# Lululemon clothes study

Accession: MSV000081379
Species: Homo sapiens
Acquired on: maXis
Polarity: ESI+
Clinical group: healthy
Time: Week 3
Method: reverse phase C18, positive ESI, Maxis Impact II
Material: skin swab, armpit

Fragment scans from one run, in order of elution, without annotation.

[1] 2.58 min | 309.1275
95.044 : 76, 101.061 : 41, 112.121 : 71, 130.976 : 62, 136.121 : 60, 139.055 : 48,
141.089 : 80, 145.050 : 53, 152.033 : 94, 174.985 : 62, 176.099 : 55, 178.088 : 76,
180.093 : 57, 183.080 : 55, 200.162 : 39, 204.126 : 89, 205.132 : 39, 219.116 : 69,
223.081 : 94, 224.040 : 64, 227.066 : 69, 239.059 : 85, 247.129 : 57, 252.106 : 41,
266.149 : 41, 269.075 : 48, 275.198 : 60, 284.130 : 50, 286.050 : 57, 286.124 : 73,
293.173 : 64, 299.065 : 89, 299.134 : 64, 303.073 : 53, 307.143 : 62, 309.132 : 1000

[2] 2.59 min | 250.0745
83.092 : 763, 107.047 : 424, 117.077 : 458, 117.101 : 237, 126.968 : 339, 127.076 : 559,
128.079 : 576, 137.059 : 525, 143.064 : 525, 151.116 : 288, 157.028 : 542, 167.110 : 356,
173.096 : 491, 179.061 : 305, 179.111 : 373, 185.123 : 508, 189.056 : 339, 189.081 : 424,
190.112 : 424, 191.107 : 339, 193.067 : 576, 203.032 : 491, 205.063 : 1000, 215.064 : 407,
231.065 : 441, 232.081 : 424, 232.108 : 898, 233.028 : 508, 233.033 : 390, 233.061 : 559,
233.159 : 322, 233.217 : 271, 235.006 : 356, 242.077 : 627, 250.078 : 593

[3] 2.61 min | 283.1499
99.035 : 185, 109.109 : 130, 113.066 : 170, 123.120 : 150, 139.029 : 150, 145.089 : 145,
151.074 : 110, 156.076 : 115, 169.046 : 150, 175.114 : 125, 176.071 : 120, 186.118 : 190,
194.075 : 160, 195.103 : 155, 201.107 : 140, 203.142 : 190, 206.108 : 115, 211.020 : 130,
211.058 : 150, 217.198 : 110, 221.113 : 130, 221.160 : 130, 224.135 : 110, 225.105 : 170,
229.122 : 170, 243.143 : 475, 247.132 : 130, 249.135 : 195, 265.059 : 125, 265.101 : 230,
265.144 : 115, 265.180 : 150, 266.146 : 235, 267.167 : 315, 269.124 : 195, 283.151 : 1000

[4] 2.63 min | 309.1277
86.095 : 65, 93.070 : 61, 111.025 : 63, 115.107 : 59, 125.088 : 63, 129.127 : 57,
134.022 : 57, 141.068 : 47, 152.052 : 57, 162.017 : 57, 175.135 : 61, 177.004 : 65,
179.047 : 119, 180.039 : 59, 181.046 : 55, 192.047 : 53, 193.122 : 68, 196.100 : 84,
197.097 : 88, 208.048 : 76, 241.145 : 51, 243.134 : 59, 245.010 : 51, 247.131 : 61,
248.068 : 49, 249.145 : 49, 261.072 : 63, 273.183 : 55, 275.119 : 53, 279.113 : 49,
290.146 : 55, 291.116 : 61, 293.143 : 63, 293.211 : 63, 307.199 : 55, 309.130 : 1000

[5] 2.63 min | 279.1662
86.098 : 314, 93.068 : 121, 106.120 : 91, 111.071 : 73, 120.079 : 773, 121.081 : 73,
121.099 : 76, 127.058 : 76, 132.103 : 76, 137.043 : 76, 141.091 : 106, 145.067 : 121,
163.113 : 79, 166.061 : 142, 166.086 : 293, 168.087 : 88, 169.063 : 88, 177.059 : 76,
185.049 : 106, 190.051 : 94, 211.034 : 79, 211.069 : 82, 215.078 : 76, 216.986 : 112,
217.148 : 97, 219.053 : 76, 225.089 : 175, 226.098 : 85, 231.078 : 82, 233.167 : 142,
234.109 : 76, 235.130 : 69, 244.151 : 73, 263.132 : 73, 264.157 : 85, 279.169 : 1000

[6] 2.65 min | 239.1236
76.036 : 53, 87.042 : 53, 99.057 : 65, 107.084 : 90, 112.089 : 69, 118.088 : 61,
123.056 : 53, 155.070 : 55, 163.080 : 55, 163.133 : 38, 165.087 : 53, 175.069 : 40,
188.047 : 70, 194.089 : 46, 195.133 : 23, 196.133 : 44, 197.108 : 67, 205.077 : 38,
205.120 : 30, 207.105 : 63, 207.130 : 53, 208.105 : 30, 221.113 : 88, 221.133 : 40,
223.131 : 44, 237.065 : 51, 239.124 : 1000

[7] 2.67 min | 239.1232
105.031 : 54, 109.093 : 88, 117.088 : 32, 120.079 : 85, 123.078 : 85, 125.081 : 44,
133.106 : 49, 135.080 : 59, 139.111 : 85, 148.993 : 54, 153.051 : 63, 161.089 : 59,
163.057 : 59, 163.080 : 102, 167.048 : 78, 167.066 : 71, 170.096 : 59, 183.064 : 61,
188.985 : 46, 194.072 : 73, 198.068 : 66, 199.096 : 63, 202.063 : 71, 203.100 : 63,
203.995 : 73, 205.126 : 39, 217.077 : 71, 221.060 : 44, 221.083 : 54, 221.117 : 168,
221.187 : 68, 222.118 : 37, 223.072 : 76, 223.141 : 63, 234.030 : 41, 239.127 : 1000

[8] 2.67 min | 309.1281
88.089 : 48, 93.072 : 43, 120.083 : 39, 125.092 : 39, 127.074 : 55, 133.019 : 54,
135.043 : 41, 147.118 : 61, 165.023 : 46, 172.105 : 48, 175.049 : 36, 181.083 : 46,
183.118 : 59, 193.081 : 61, 200.089 : 57, 209.161 : 39, 210.018 : 48, 219.136 : 39,
223.128 : 43, 224.153 : 38, 233.181 : 54, 234.082 : 39, 243.131 : 41, 265.146 : 43,
266.084 : 66, 267.118 : 39, 268.060 : 36, 272.118 : 38, 273.108 : 36, 285.024 : 59,
291.128 : 50, 293.041 : 57, 294.129 : 98, 307.113 : 45, 307.208 : 52, 309.131 : 1000

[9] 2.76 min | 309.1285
97.063 : 72, 101.072 : 62, 102.091 : 74, 116.064 : 77, 120.080 : 86, 121.108 : 70,
123.051 : 70, 125.099 : 67, 127.037 : 62, 134.040 : 65, 147.077 : 70, 151.045 : 70,
152.101 : 62, 161.125 : 70, 181.047 : 74, 185.025 : 65, 191.082 : 65, 194.044 : 67,
199.917 : 77, 201.050 : 77, 205.060 : 77, 211.075 : 213, 212.077 : 86, 217.121 : 62,
225.083 : 84, 228.086 : 108, 233.088 : 62, 268.043 : 65, 279.133 : 84, 289.148 : 74,
289.197 : 67, 290.127 : 86, 294.131 : 120, 299.149 : 86, 300.064 : 74, 309.130 : 1000

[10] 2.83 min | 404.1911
84.058 : 367, 101.069 : 329, 113.070 : 747, 129.070 : 1000, 147.077 : 342, 161.079 : 380,
167.087 : 418, 181.051 : 329, 184.065 : 329, 187.027 : 354, 188.069 : 329, 195.121 : 468,
201.123 : 456, 205.094 : 380, 215.081 : 354, 220.084 : 405, 228.100 : 367, 249.095 : 354,
251.106 : 329, 252.084 : 456, 255.081 : 380, 255.113 : 430, 255.133 : 405, 257.119 : 329,
257.149 : 987, 269.107 : 583, 270.090 : 367, 275.084 : 367, 287.125 : 785, 288.127 : 367,
309.135 : 392, 319.131 : 342, 340.281 : 494, 342.262 : 392, 358.966 : 430, 385.180 : 532

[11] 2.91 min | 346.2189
100.084 : 54, 106.050 : 61, 111.082 : 68, 115.071 : 61, 123.078 : 55, 127.109 : 59,
149.061 : 59, 151.068 : 57, 167.068 : 50, 167.105 : 259, 177.051 : 137, 177.127 : 50,
179.044 : 89, 181.045 : 137, 182.049 : 88, 185.118 : 50, 195.078 : 48, 195.097 : 54,
198.088 : 50, 228.120 : 52, 232.112 : 50, 233.126 : 48, 237.031 : 52, 251.164 : 48,
257.094 : 57, 267.160 : 68, 269.094 : 64, 269.135 : 86, 283.083 : 48, 294.170 : 48,
302.986 : 52, 313.157 : 64, 327.834 : 75, 329.285 : 61, 335.114 : 54, 346.221 : 1000

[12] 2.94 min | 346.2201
85.029 : 297, 106.054 : 189, 107.090 : 203, 127.076 : 182, 135.080 : 209, 137.057 : 243,
137.099 : 196, 144.104 : 223, 148.069 : 263, 157.118 : 176, 163.080 : 182, 167.108 : 209,
171.160 : 196, 173.080 : 196, 175.085 : 196, 177.086 : 284, 181.078 : 209, 186.121 : 176,
195.103 : 176, 221.071 : 196, 222.956 : 223, 227.096 : 243, 232.120 : 311, 237.104 : 196,
237.150 : 236, 259.093 : 189, 269.133 : 189, 275.172 : 182, 287.147 : 243, 299.095 : 243,
301.086 : 216, 306.278 : 209, 315.166 : 196, 319.266 : 209, 344.243 : 250, 346.222 : 1000

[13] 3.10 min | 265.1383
95.085 : 77, 107.086 : 67, 119.079 : 74, 121.036 : 79, 125.061 : 72, 127.094 : 72,
132.106 : 67, 137.094 : 84, 144.080 : 72, 155.083 : 72, 159.099 : 62, 167.086 : 77,
173.062 : 77, 175.011 : 79, 175.069 : 69, 182.068 : 67, 189.127 : 64, 191.109 : 67,
197.108 : 69, 203.071 : 62, 205.083 : 183, 207.101 : 64, 207.138 : 134, 209.077 : 67,
209.117 : 193, 211.066 : 67, 213.140 : 64, 216.069 : 84, 221.080 : 74, 227.081 : 67,
235.093 : 67, 241.132 : 69, 246.127 : 77, 247.139 : 74, 249.140 : 121, 265.141 : 1000

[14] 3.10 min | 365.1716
109.105 : 235, 116.016 : 253, 121.078 : 165, 123.078 : 159, 131.044 : 171, 139.107 : 182,
144.004 : 171, 145.061 : 206, 151.108 : 165, 155.090 : 188, 155.147 : 165, 162.022 : 453,
177.128 : 294, 179.047 : 265, 181.040 : 200, 183.105 : 171, 185.154 : 1000, 186.154 : 188,
189.105 : 153, 193.133 : 218, 202.108 : 159, 216.037 : 235, 231.047 : 159, 234.112 : 218,
236.138 : 165, 277.028 : 165, 297.132 : 171, 312.132 : 276, 317.273 : 182, 329.271 : 253,
335.300 : 241, 345.181 : 165, 347.167 : 347, 347.197 : 171, 351.231 : 159, 363.194 : 459

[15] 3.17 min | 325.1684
111.082 : 179, 112.877 : 179, 113.041 : 186, 113.060 : 1000, 114.064 : 171, 117.071 : 171,
117.138 : 186, 125.083 : 221, 127.073 : 214, 137.094 : 286, 139.078 : 214, 143.109 : 200,
155.105 : 186, 164.032 : 236, 165.090 : 200, 177.162 : 200, 189.100 : 221, 191.109 : 221,
193.122 : 179, 207.090 : 236, 207.142 : 236, 209.100 : 200, 233.150 : 193, 248.169 : 186,
273.111 : 200, 279.090 : 186, 283.130 : 221, 290.255 : 179, 291.039 : 229, 291.207 : 236,
307.107 : 193, 307.176 : 286, 309.123 : 207, 323.070 : 214, 323.130 : 179, 323.174 : 200

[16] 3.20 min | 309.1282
95.051 : 65, 107.084 : 43, 113.058 : 58, 114.064 : 101, 115.116 : 48, 125.063 : 60,
125.098 : 60, 137.103 : 54, 147.079 : 47, 168.025 : 62, 169.087 : 50, 183.099 : 56,
184.108 : 43, 195.100 : 58, 199.019 : 67, 202.108 : 48, 208.841 : 41, 209.116 : 48,
210.162 : 45, 227.099 : 50, 228.171 : 41, 235.005 : 63, 244.095 : 47, 245.123 : 50,
247.116 : 52, 254.048 : 52, 266.116 : 50, 271.100 : 50, 280.156 : 45, 283.110 : 48,
289.143 : 54, 291.138 : 43, 293.132 : 65, 293.171 : 62, 307.148 : 86, 309.130 : 1000

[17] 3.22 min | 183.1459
84.961 : 120, 95.049 : 68, 95.084 : 83, 97.067 : 74, 100.075 : 105, 101.077 : 102,
109.101 : 98, 147.991 : 34, 148.124 : 71, 155.070 : 77, 155.813 : 95, 156.138 : 901,
156.182 : 65, 156.201 : 228, 157.141 : 141, 165.090 : 89, 173.946 : 62, 183.147 : 1000

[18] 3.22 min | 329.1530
93.070 : 351, 95.049 : 299, 105.068 : 330, 107.049 : 392, 129.095 : 278, 140.111 : 309,
143.090 : 340, 149.056 : 340, 149.095 : 268, 153.095 : 268, 155.107 : 299, 167.048 : 268,
171.131 : 340, 174.141 : 268, 189.116 : 278, 191.085 : 320, 195.053 : 289, 203.057 : 258,
218.041 : 268, 225.087 : 268, 227.030 : 299, 237.055 : 402, 250.086 : 454, 255.093 : 299,
259.171 : 289, 273.098 : 289, 273.147 : 289, 291.070 : 289, 291.193 : 289, 293.109 : 330,
295.159 : 299, 295.189 : 516, 296.189 : 299, 308.054 : 268, 311.189 : 268, 329.157 : 1000

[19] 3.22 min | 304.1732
76.045 : 240, 95.036 : 201, 111.057 : 169, 113.060 : 1000, 115.024 : 97, 133.097 : 130,
148.056 : 149, 162.021 : 240, 165.072 : 182, 170.153 : 169, 174.972 : 201, 181.043 : 136,
182.127 : 149, 196.991 : 123, 197.125 : 214, 203.046 : 214, 205.123 : 156, 208.137 : 162,
215.119 : 136, 218.117 : 149, 222.070 : 188, 223.134 : 143, 233.192 : 162, 243.106 : 227,
244.129 : 156, 260.150 : 182, 267.193 : 247, 268.059 : 149, 269.159 : 149, 285.194 : 104,
287.132 : 130, 287.173 : 253, 289.140 : 487, 296.086 : 273, 302.248 : 156, 304.177 : 208

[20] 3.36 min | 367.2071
99.057 : 115, 109.065 : 107, 121.104 : 137, 123.080 : 111, 139.111 : 130, 147.113 : 104,
159.094 : 111, 177.102 : 130, 179.052 : 107, 183.104 : 141, 193.069 : 107, 227.105 : 133,
235.091 : 104, 249.145 : 111, 251.124 : 144, 252.120 : 107, 255.141 : 130, 264.229 : 148,
265.091 : 107, 277.734 : 163, 292.230 : 115, 309.165 : 178, 317.933 : 111, 318.926 : 144,
324.938 : 156, 331.180 : 133, 331.983 : 115, 335.224 : 119, 343.301 : 137, 348.107 : 122,
349.197 : 152, 351.230 : 115, 365.140 : 148, 365.195 : 215, 365.243 : 148, 367.207 : 1000

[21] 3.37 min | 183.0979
93.070 : 193, 99.043 : 339, 107.097 : 220, 109.065 : 248, 113.061 : 202, 113.965 : 624,
125.060 : 266, 137.124 : 211, 141.058 : 477, 141.956 : 174, 155.106 : 376, 155.150 : 321,
156.116 : 147, 156.137 : 670, 156.166 : 55, 159.969 : 211, 165.092 : 229, 165.110 : 339,
166.092 : 202, 177.980 : 422, 183.099 : 1000

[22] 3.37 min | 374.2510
91.056 : 69, 135.117 : 69, 153.048 : 61, 153.095 : 65, 153.126 : 63, 162.102 : 65,
163.034 : 61, 168.073 : 61, 171.138 : 89, 185.057 : 61, 203.088 : 63, 207.101 : 65,
214.106 : 61, 230.188 : 71, 239.055 : 71, 243.118 : 61, 257.232 : 69, 263.061 : 63,
263.145 : 65, 290.089 : 67, 309.120 : 77, 323.267 : 73, 324.950 : 96, 329.145 : 69,
330.946 : 89, 333.170 : 63, 335.282 : 87, 336.267 : 91, 337.218 : 77, 337.302 : 77,
339.276 : 69, 341.210 : 89, 342.206 : 69, 346.263 : 89, 372.234 : 89, 374.254 : 1000

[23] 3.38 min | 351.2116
101.057 : 65, 109.102 : 65, 113.057 : 59, 153.056 : 65, 157.145 : 76, 158.085 : 78,
167.069 : 48, 173.130 : 89, 180.005 : 70, 183.117 : 57, 193.066 : 50, 207.117 : 54,
219.065 : 52, 222.135 : 50, 235.094 : 59, 239.095 : 48, 242.117 : 57, 246.900 : 50,
251.152 : 54, 255.083 : 59, 265.918 : 107, 281.070 : 50, 281.146 : 65, 288.202 : 50,
299.915 : 98, 300.267 : 68, 305.097 : 68, 330.120 : 78, 331.087 : 70, 331.185 : 54,
332.110 : 72, 332.201 : 54, 333.201 : 83, 335.187 : 59, 349.168 : 113, 351.212 : 1000

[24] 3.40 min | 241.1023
94.948 : 90, 100.047 : 59, 101.063 : 85, 109.049 : 93, 113.048 : 88, 123.080 : 72,
127.015 : 54, 127.075 : 90, 128.081 : 85, 131.107 : 57, 135.117 : 59, 137.089 : 75,
141.129 : 70, 147.116 : 52, 159.083 : 59, 159.116 : 59, 174.985 : 75, 181.051 : 93,
187.067 : 80, 195.069 : 70, 205.125 : 46, 205.161 : 88, 206.128 : 49, 207.098 : 41,
207.127 : 52, 207.187 : 64, 212.071 : 75, 213.070 : 85, 221.112 : 111, 223.056 : 59,
223.137 : 70, 223.169 : 98, 225.110 : 57, 225.146 : 62, 239.126 : 64, 241.105 : 1000

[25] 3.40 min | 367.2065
92.020 : 158, 104.107 : 266, 121.091 : 147, 139.074 : 158, 157.103 : 164, 169.009 : 220,
173.154 : 169, 177.067 : 226, 180.057 : 153, 184.075 : 169, 229.147 : 209, 230.122 : 198,
250.136 : 169, 251.125 : 475, 252.140 : 186, 267.157 : 164, 282.905 : 158, 283.173 : 169,
292.744 : 254, 311.264 : 203, 314.219 : 215, 315.201 : 158, 318.928 : 237, 324.952 : 203,
329.281 : 209, 331.174 : 153, 333.211 : 175, 336.940 : 243, 348.192 : 169, 348.212 : 198,
349.199 : 350, 349.233 : 164, 351.862 : 153, 365.118 : 169, 365.190 : 435, 367.207 : 1000

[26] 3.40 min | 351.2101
93.070 : 140, 96.085 : 160, 101.075 : 175, 113.040 : 145, 113.068 : 145, 114.065 : 200,
120.067 : 160, 129.054 : 125, 148.061 : 130, 152.086 : 155, 169.095 : 145, 173.122 : 170,
178.126 : 165, 180.103 : 150, 220.184 : 155, 226.082 : 180, 229.141 : 145, 235.096 : 195,
235.167 : 150, 252.055 : 160, 258.133 : 145, 261.096 : 145, 275.217 : 180, 277.091 : 135,
279.133 : 140, 289.112 : 130, 297.152 : 135, 303.117 : 150, 312.942 : 140, 332.234 : 140,
334.251 : 145, 335.180 : 170, 347.958 : 135, 349.158 : 210, 349.192 : 260, 351.211 : 1000

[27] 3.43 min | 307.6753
81.069 : 167, 92.049 : 126, 95.083 : 136, 110.066 : 121, 111.075 : 162, 117.091 : 192,
122.108 : 146, 131.092 : 162, 135.119 : 162, 143.107 : 151, 145.062 : 141, 156.002 : 136,
156.077 : 126, 162.021 : 1000, 162.104 : 192, 168.105 : 141, 173.046 : 197, 179.048 : 439,
179.108 : 136, 183.099 : 237, 193.064 : 146, 194.108 : 197, 199.090 : 146, 210.069 : 131,
210.133 : 136, 211.171 : 172, 219.163 : 217, 228.121 : 146, 239.130 : 141, 242.083 : 131,
246.181 : 172, 248.040 : 126, 250.130 : 141, 290.184 : 126, 291.162 : 197, 299.116 : 126

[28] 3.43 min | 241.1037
95.086 : 74, 109.057 : 83, 119.083 : 94, 123.085 : 47, 137.059 : 55, 147.026 : 96,
147.081 : 58, 147.113 : 91, 165.095 : 61, 165.131 : 63, 169.124 : 69, 178.986 : 63,
181.118 : 36, 183.093 : 72, 183.120 : 47, 199.143 : 94, 200.091 : 85, 223.133 : 63,
224.099 : 44, 224.141 : 47, 225.145 : 77, 241.104 : 1000

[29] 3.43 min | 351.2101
85.029 : 60, 93.072 : 67, 97.101 : 56, 99.083 : 58, 106.083 : 77, 117.084 : 67,
121.098 : 58, 123.047 : 54, 127.078 : 62, 145.101 : 54, 149.134 : 77, 151.113 : 54,
165.133 : 79, 174.099 : 60, 187.144 : 56, 190.070 : 67, 193.080 : 75, 193.120 : 133,
209.075 : 60, 211.132 : 183, 219.030 : 60, 244.157 : 56, 265.133 : 58, 277.114 : 83,
289.930 : 56, 294.132 : 58, 304.201 : 81, 307.066 : 56, 315.212 : 62, 331.160 : 67,
333.202 : 92, 336.315 : 81, 341.175 : 62, 342.232 : 60, 349.161 : 75, 351.212 : 1000

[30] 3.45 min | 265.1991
95.088 : 107, 113.059 : 1000, 114.046 : 171, 117.090 : 139, 118.094 : 134, 131.107 : 524,
131.126 : 187, 132.113 : 102, 136.042 : 128, 137.092 : 134, 147.045 : 118, 151.067 : 107,
153.083 : 128, 166.097 : 112, 174.172 : 150, 176.075 : 134, 179.108 : 139, 180.074 : 177,
189.127 : 112, 192.077 : 150, 193.083 : 102, 197.122 : 187, 205.119 : 171, 208.074 : 134,
209.112 : 102, 219.118 : 128, 220.134 : 193, 229.084 : 193, 234.036 : 102, 235.062 : 177,
238.136 : 102, 247.109 : 177, 248.994 : 155, 249.104 : 273, 249.142 : 123, 265.200 : 123
